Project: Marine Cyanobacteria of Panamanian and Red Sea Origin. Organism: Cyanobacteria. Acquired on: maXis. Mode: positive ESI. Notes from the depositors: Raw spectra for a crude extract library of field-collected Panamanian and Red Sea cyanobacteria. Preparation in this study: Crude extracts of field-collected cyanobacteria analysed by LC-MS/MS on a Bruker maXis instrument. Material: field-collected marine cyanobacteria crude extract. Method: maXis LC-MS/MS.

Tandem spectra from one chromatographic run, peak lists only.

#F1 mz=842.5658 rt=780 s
122.094 -- 11, 173.057 -- 11, 296.260 -- 10, 300.163 -- 15, 346.166 -- 24, 364.174 -- 21, 722.521 -- 11, 730.440 -- 11, 782.554 -- 19, 842.572 -- 100

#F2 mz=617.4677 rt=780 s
253.281 -- 7, 261.147 -- 9, 301.186 -- 8, 323.148 -- 8, 361.236 -- 27, 362.238 -- 9, 431.343 -- 8, 604.579 -- 8, 615.447 -- 17, 617.473 -- 100

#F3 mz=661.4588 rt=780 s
151.075 -- 6, 225.072 -- 11, 281.123 -- 7, 377.199 -- 7, 437.208 -- 11, 549.339 -- 11, 599.375 -- 6, 658.626 -- 6, 659.466 -- 12, 661.465 -- 100

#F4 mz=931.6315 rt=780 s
323.108 -- 20, 565.242 -- 22, 593.271 -- 22, 653.291 -- 19, 927.664 -- 16, 928.617 -- 41, 928.675 -- 100, 929.612 -- 34, 929.678 -- 48, 931.642 -- 98

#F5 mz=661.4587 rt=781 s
225.075 -- 18, 377.194 -- 8, 437.209 -- 6, 489.319 -- 11, 549.340 -- 21, 550.341 -- 6, 601.443 -- 9, 602.436 -- 6, 659.496 -- 7, 661.463 -- 100

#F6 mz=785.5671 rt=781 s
146.116 -- 6, 147.121 -- 2, 228.198 -- 3, 499.263 -- 2, 514.373 -- 3, 581.199 -- 3, 781.536 -- 4, 782.509 -- 2, 783.577 -- 3, 785.574 -- 100

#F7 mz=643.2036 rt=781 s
225.072 -- 24, 434.243 -- 17, 461.229 -- 32, 562.290 -- 35, 563.300 -- 17, 595.163 -- 12, 613.208 -- 12, 615.200 -- 18, 641.209 -- 89, 643.210 -- 100

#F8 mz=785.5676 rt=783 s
146.115 -- 12, 149.111 -- 5, 396.731 -- 4, 535.256 -- 7, 782.496 -- 4, 782.626 -- 6, 783.571 -- 7, 783.632 -- 6, 783.724 -- 5, 785.572 -- 100

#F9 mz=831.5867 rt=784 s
267.088 -- 8, 285.096 -- 5, 401.265 -- 5, 463.296 -- 4, 495.214 -- 4, 719.466 -- 13, 720.469 -- 6, 721.481 -- 9, 829.599 -- 10, 831.595 -- 100

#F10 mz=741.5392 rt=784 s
147.044 -- 5, 225.073 -- 11, 329.331 -- 7, 417.314 -- 5, 683.507 -- 6, 737.599 -- 9, 738.597 -- 10, 739.495 -- 7, 739.680 -- 7, 741.549 -- 100

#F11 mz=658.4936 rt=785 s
207.065 -- 33, 225.075 -- 100, 226.074 -- 21, 355.213 -- 31, 467.334 -- 25, 489.321 -- 34, 546.375 -- 24, 601.441 -- 38, 656.521 -- 27, 658.500 -- 55

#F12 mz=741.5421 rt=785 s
380.310 -- 5, 575.437 -- 4, 586.312 -- 3, 682.504 -- 3, 737.597 -- 4, 738.511 -- 3, 738.610 -- 5, 739.581 -- 4, 739.680 -- 8, 741.550 -- 100

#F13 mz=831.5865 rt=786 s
267.086 -- 7, 285.096 -- 5, 571.379 -- 4, 607.363 -- 4, 608.346 -- 4, 719.468 -- 14, 720.473 -- 6, 773.588 -- 4, 827.601 -- 4, 831.595 -- 100

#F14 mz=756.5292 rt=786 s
292.151 -- 16, 302.139 -- 16, 313.277 -- 14, 320.151 -- 31, 584.391 -- 16, 644.411 -- 15, 711.385 -- 29, 712.383 -- 21, 753.570 -- 15, 756.539 -- 100

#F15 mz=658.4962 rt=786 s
161.059 -- 25, 207.063 -- 23, 225.077 -- 83, 377.192 -- 27, 489.316 -- 40, 546.375 -- 23, 550.357 -- 21, 601.439 -- 24, 656.535 -- 24, 658.503 -- 100

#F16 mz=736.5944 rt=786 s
227.198 -- 100, 248.158 -- 34, 305.886 -- 41, 320.145 -- 49, 338.158 -- 40, 456.375 -- 48, 474.381 -- 45, 565.563 -- 32, 619.450 -- 33, 734.595 -- 59

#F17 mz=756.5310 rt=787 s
256.136 -- 10, 274.142 -- 13, 320.149 -- 37, 472.265 -- 11, 584.391 -- 20, 644.411 -- 14, 696.523 -- 23, 697.515 -- 10, 712.385 -- 17, 756.538 -- 100

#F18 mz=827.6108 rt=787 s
235.096 -- 17, 381.160 -- 19, 541.376 -- 14, 571.382 -- 100, 572.387 -- 36, 573.396 -- 14, 607.345 -- 21, 719.472 -- 52, 825.592 -- 19, 827.621 -- 92

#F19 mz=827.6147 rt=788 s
279.084 -- 13, 388.245 -- 10, 477.307 -- 8, 541.366 -- 13, 571.381 -- 100, 572.383 -- 56, 719.467 -- 35, 720.476 -- 20, 825.579 -- 11, 827.619 -- 56

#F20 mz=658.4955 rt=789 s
225.078 -- 82, 337.197 -- 51, 377.194 -- 45, 437.213 -- 43, 549.335 -- 85, 601.444 -- 65, 655.508 -- 75, 656.501 -- 61, 656.520 -- 83, 658.504 -- 100

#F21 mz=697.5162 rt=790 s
105.071 -- 15, 134.096 -- 72, 135.100 -- 13, 372.325 -- 13, 398.313 -- 6, 400.321 -- 58, 401.322 -- 17, 695.527 -- 7, 695.591 -- 7, 697.523 -- 100

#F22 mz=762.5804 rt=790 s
344.181 -- 10, 362.199 -- 12, 538.349 -- 16, 650.467 -- 17, 651.470 -- 10, 758.538 -- 11, 759.570 -- 27, 760.525 -- 10, 760.603 -- 24, 762.589 -- 100

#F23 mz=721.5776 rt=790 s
100.112 -- 6, 217.072 -- 6, 455.347 -- 6, 472.360 -- 6, 519.390 -- 5, 718.540 -- 6, 718.583 -- 9, 719.482 -- 19, 719.569 -- 11, 721.583 -- 100

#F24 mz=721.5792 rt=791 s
134.099 -- 8, 175.138 -- 7, 263.157 -- 7, 650.882 -- 7, 717.522 -- 8, 718.568 -- 8, 718.625 -- 14, 719.497 -- 14, 719.613 -- 7, 721.582 -- 100

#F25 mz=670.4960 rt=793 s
493.388 -- 14, 545.373 -- 15, 558.378 -- 19, 559.375 -- 18, 629.363 -- 12, 630.363 -- 12, 667.490 -- 8, 667.565 -- 12, 668.653 -- 8, 670.500 -- 100

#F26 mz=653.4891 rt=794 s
261.910 -- 4, 264.276 -- 4, 285.127 -- 5, 345.137 -- 5, 632.636 -- 4, 650.465 -- 5, 651.450 -- 5, 651.499 -- 5, 651.937 -- 9, 653.497 -- 100

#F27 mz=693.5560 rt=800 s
130.168 -- 4, 162.119 -- 4, 192.107 -- 4, 259.110 -- 6, 339.185 -- 4, 690.534 -- 6, 691.395 -- 5, 691.467 -- 7, 691.682 -- 7, 693.564 -- 100

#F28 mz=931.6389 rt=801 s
305.104 -- 22, 323.109 -- 32, 324.122 -- 15, 503.244 -- 8, 868.664 -- 11, 871.621 -- 18, 872.641 -- 10, 928.683 -- 40, 929.695 -- 29, 931.648 -- 100

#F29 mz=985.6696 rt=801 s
121.107 -- 9, 331.166 -- 6, 573.260 -- 9, 636.478 -- 8, 982.655 -- 6, 982.702 -- 5, 983.460 -- 6, 983.670 -- 7, 983.743 -- 8, 985.681 -- 100

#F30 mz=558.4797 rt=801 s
264.267 -- 17, 300.289 -- 9, 312.248 -- 9, 313.255 -- 14, 520.515 -- 9, 538.521 -- 21, 539.519 -- 8, 548.453 -- 8, 556.534 -- 16, 558.488 -- 100
